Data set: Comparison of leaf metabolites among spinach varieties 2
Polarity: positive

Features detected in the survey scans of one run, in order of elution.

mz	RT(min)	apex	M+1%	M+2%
269.806	52.28	1.1e4	-	-
154.173	52.28	1.0e4	-	-
614.236	52.30	3.0e4	-	-
460.682	52.30	1.9e4	-	-
502.560	52.30	1.8e4	-	-
539.588	52.30	1.6e4	-	-
368.547	52.30	1.4e4	-	-
584.424	52.30	1.3e4	-	-
977.558	52.30	1.2e4	-	-
691.014	52.33	3.4e4	-	-
552.815	52.33	2.7e4	-	-
394.871	52.33	2.1e4	-	-
425.245	52.33	1.9e4	-	-
957.633	52.33	1.5e4	-	-
469.354	52.39	1.9e4	-	-
541.282	52.42	2.5e4	-	-
552.832	52.42	1.4e4	-	-
394.875	52.45	2.2e4	-	-
601.426	52.45	1.9e4	51	-
502.568	52.45	1.8e4	-	-
269.803	52.45	1.4e4	-	-
368.548	52.45	1.4e4	-	-
610.212	52.45	1.2e4	-	-
359.740	52.45	1.2e4	-	-
789.726	52.48	2.8e4	-	-
617.420	52.48	1.8e4	-	-
554.177	52.48	1.4e4	-	-
1080.882	52.48	1.3e4	-	-
236.185	52.51	3.7e4	-	-
541.282	52.51	3.1e4	-	-
797.517	52.51	1.5e4	-	-
541.617	52.51	1.5e4	-	-
757.525	52.51	1.4e4	-	-
583.415	52.51	1.3e4	-	-
1383.805	52.51	1.1e4	-	-
1105.600	52.54	2.1e4	-	-
614.225	52.54	1.5e4	-	-
539.606	52.54	1.4e4	-	-
378.031	52.54	1.4e4	-	-
813.491	52.57	2.2e4	48	-
1197.675	52.57	1.9e4	143	-
394.866	52.57	1.8e4	-	-
775.536	52.57	1.3e4	60	-
235.178	52.57	1.0e4	-	-
806.578	52.60	2.3e4	39	-
845.589	52.63	1.3e4	-	-
269.804	52.66	1.4e4	-	-
359.735	52.66	1.3e4	-	-
179.869	52.66	1.1e4	-	-
614.245	52.71	3.2e4	-	-
394.879	52.71	2.2e4	-	-
425.254	52.71	1.9e4	-	-
368.553	52.71	1.4e4	-	-
405.207	52.71	1.0e4	-	-
539.609	52.74	1.3e4	-	-
215.843	52.74	1.1e4	-	-
345.520	52.74	1.0e4	-	-
690.995	52.77	3.2e4	-	-
614.218	52.77	2.9e4	-	-
552.798	52.77	2.4e4	-	-
1381.940	52.77	2.1e4	-	-
394.861	52.77	2.1e4	-	-
502.550	52.77	1.8e4	-	-
1105.572	52.77	1.8e4	-	-
460.669	52.77	1.7e4	-	-
425.235	52.77	1.6e4	-	-
359.740	52.77	1.4e4	-	-
368.536	52.77	1.2e4	-	-
789.720	52.80	1.6e4	-	-
612.210	52.80	1.3e4	-	-
502.559	52.80	1.1e4	-	-
921.333	52.80	1.1e4	-	-
425.260	52.86	1.4e4	-	-
1080.546	52.86	1.2e4	-	-
810.887	52.89	1.8e4	-	-
539.599	52.89	1.6e4	-	-
700.536	52.89	1.3e4	-	-
376.033	52.89	1.2e4	-	-
425.270	52.92	1.4e4	-	-
236.184	52.94	3.4e4	-	-
1184.667	52.94	1.1e4	116	-
789.770	52.97	3.3e4	-	-
552.842	52.97	3.3e4	-	-
394.890	52.97	2.5e4	-	-
502.585	52.97	2.4e4	-	-
460.704	52.97	2.2e4	-	-
425.264	52.97	2.1e4	-	-
771.502	52.97	1.7e4	42	-
1185.673	52.97	1.7e4	-	-
1357.791	52.97	1.5e4	58	-
215.843	52.97	1.4e4	-	-
382.030	52.97	1.3e4	-	-
780.562	52.97	1.3e4	70	-
691.061	53.00	2.6e4	-	-
614.279	53.00	2.5e4	-	-
552.851	53.00	2.2e4	-	-
587.468	53.00	1.8e4	-	-
394.896	53.00	1.7e4	-	-
1105.669	53.00	1.7e4	-	-
502.594	53.00	1.7e4	-	-
787.476	53.00	1.7e4	-	-
378.031	53.00	1.4e4	-	-
789.748	53.05	2.9e4	-	-
394.883	53.05	2.3e4	-	-
921.364	53.05	2.2e4	-	-
425.257	53.05	1.9e4	-	-
502.574	53.05	1.8e4	-	-
460.696	53.05	1.8e4	-	-
368.559	53.05	1.3e4	-	-
639.403	53.08	1.6e4	-	-
617.405	53.08	1.1e4	49	-
541.616	53.08	1.1e4	-	-
425.247	53.11	1.6e4	-	-
886.554	53.11	1.6e4	-	-
299.705	53.11	1.5e4	-	-
1225.692	53.14	2.3e4	66	35
655.377	53.14	1.0e4	-	-
1105.620	53.16	2.1e4	-	-
691.032	53.19	3.5e4	-	-
614.252	53.19	3.3e4	-	-
1119.622	53.19	2.0e4	-	-
236.185	53.22	3.6e4	-	-
502.568	53.24	1.5e4	-	-
368.553	53.27	1.3e4	-	-
812.419	53.30	1.7e4	-	-
345.522	53.30	1.1e4	-	-
633.416	53.30	1.1e4	-	-
502.557	53.32	1.4e4	-	-
600.422	53.35	3.1e4	-	-
1110.622	53.35	2.3e4	145	-
887.559	53.35	1.3e4	-	-
425.268	53.35	1.1e4	-	-
691.010	53.40	3.2e4	-	-
552.813	53.40	2.3e4	-	-
368.543	53.40	1.5e4	-	-
1142.656	53.40	1.3e4	-	-
614.238	53.43	3.0e4	-	-
565.405	53.43	2.6e4	-	-
378.030	53.43	1.0e4	-	-
541.281	53.46	2.9e4	-	-
1112.127	53.46	1.0e4	-	-
789.729	53.51	2.2e4	-	-
566.408	53.51	1.5e4	-	-
394.868	53.54	1.7e4	-	-
691.000	53.56	2.2e4	-	-
614.222	53.56	1.8e4	-	-
376.033	53.56	1.1e4	-	-
378.031	53.56	1.1e4	-	-
236.184	53.62	3.2e4	-	-
834.540	53.62	1.2e4	-	-
215.841	53.62	1.1e4	-	-
394.872	53.67	1.8e4	-	-
381.036	53.69	1.6e4	-	-
1105.664	53.72	2.0e4	-	-
691.035	53.72	1.8e4	-	-
614.257	53.72	1.8e4	-	-
552.846	53.72	1.5e4	-	-
502.577	53.72	1.1e4	-	-
394.894	53.72	1.0e4	-	-
691.045	53.75	2.5e4	-	-
614.264	53.75	2.3e4	-	-
789.763	53.75	2.0e4	-	-
1382.042	53.75	1.8e4	-	-
552.835	53.75	1.6e4	-	-
502.581	53.75	1.6e4	-	-
368.557	53.75	1.2e4	-	-
1381.989	53.80	2.2e4	-	-
921.349	53.80	2.1e4	-	-
359.738	53.80	1.7e4	-	-
368.549	53.80	1.6e4	-	-
539.604	53.80	1.5e4	-	-
539.596	53.80	1.2e4	-	-
215.841	53.80	1.2e4	-	-
539.578	53.80	1.1e4	-	-
691.020	53.83	3.6e4	-	-
614.243	53.83	3.4e4	-	-
541.282	53.83	2.9e4	-	-
552.824	53.83	2.7e4	-	-
789.736	53.83	2.7e4	-	-
1105.607	53.83	2.1e4	-	-
215.844	53.83	1.0e4	-	-
736.499	53.83	1.0e4	-	-
813.491	53.85	3.0e4	-	-
359.728	53.94	1.1e4	-	-
1197.676	53.97	3.2e4	117	-
799.123	53.97	1.2e4	-	-
814.494	53.97	1.1e4	-	-
613.468	53.97	1.0e4	43	-
394.877	54.00	1.8e4	-	-
381.036	54.00	1.7e4	-	-
862.601	54.00	1.0e4	-	-
797.517	54.05	3.6e4	50	15
1152.561	54.05	2.2e4	58	-
368.551	54.05	2.0e4	-	-
1151.567	54.05	1.3e4	-	-
1188.760	54.05	1.0e4	-	-
859.603	54.08	3.7e4	50	-
614.262	54.08	2.6e4	-	-
552.838	54.08	2.0e4	-	-
654.510	54.08	1.5e4	55	-
